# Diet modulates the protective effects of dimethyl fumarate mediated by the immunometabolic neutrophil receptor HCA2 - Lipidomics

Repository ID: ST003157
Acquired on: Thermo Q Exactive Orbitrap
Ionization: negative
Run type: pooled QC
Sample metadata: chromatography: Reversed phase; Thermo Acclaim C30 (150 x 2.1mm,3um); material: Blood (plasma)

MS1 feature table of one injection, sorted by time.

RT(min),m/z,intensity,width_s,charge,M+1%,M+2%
13.51,1456.8974,5.9e4,12,1,96,38
13.51,722.5185,3.7e4,10,1,49,-
13.51,1536.8832,2.9e4,12,1,82,-
13.53,838.6023,7.5e4,14,1,55,-
13.55,806.6573,2.6e5,12,1,53,17
13.55,842.6342,2.0e5,13,1,49,28
13.55,869.6533,1.4e5,13,1,49,11
13.55,920.6513,1.0e5,10,1,55,17
13.55,1494.9129,8.2e4,13,1,73,33
13.55,868.6505,6.8e4,22,-,-,-
13.55,1381.8654,3.9e4,12,1,73,-
13.55,988.6386,3.2e4,10,1,52,-
13.55,497.1412,3.0e4,94,-,-,-
13.60,786.5717,5.3e4,15,1,43,-
13.68,764.5650,4.5e4,11,1,49,-
13.68,1034.7438,3.4e4,13,1,65,-
13.70,1198.5677,9.4e4,45,1,64,-
13.70,1131.5827,7.0e4,47,-,-,-
13.70,626.5521,5.6e4,11,1,36,-
13.70,1470.5178,2.8e4,39,-,-,-
13.73,862.6027,1.3e5,17,1,57,-
13.73,609.5616,8.9e4,13,1,46,-
13.73,1266.5538,7.7e4,43,1,56,-
13.73,1334.5411,5.1e4,42,1,67,-
13.73,1402.5291,4.4e4,40,1,60,-
13.73,563.5557,4.2e4,11,1,39,-
13.73,794.5767,3.5e4,14,1,52,-
13.73,930.5912,3.4e4,14,1,51,-
13.73,564.9397,3.1e4,81,-,-,-
13.73,514.8963,2.7e4,86,-,-,-
13.82,875.6917,1.1e5,14,1,53,15
13.84,904.5747,4.8e4,13,1,63,-
13.84,870.6268,4.4e4,14,1,49,-
13.86,836.5866,2.3e5,13,1,51,-
13.86,826.6473,1.5e5,11,1,55,15
13.86,1047.6294,1.1e5,14,1,55,21
13.86,890.6342,8.4e4,17,1,66,22
13.86,780.6403,8.2e4,11,1,50,-
13.86,754.5803,6.6e4,12,1,47,-
13.86,816.6185,4.4e4,13,-,-,-
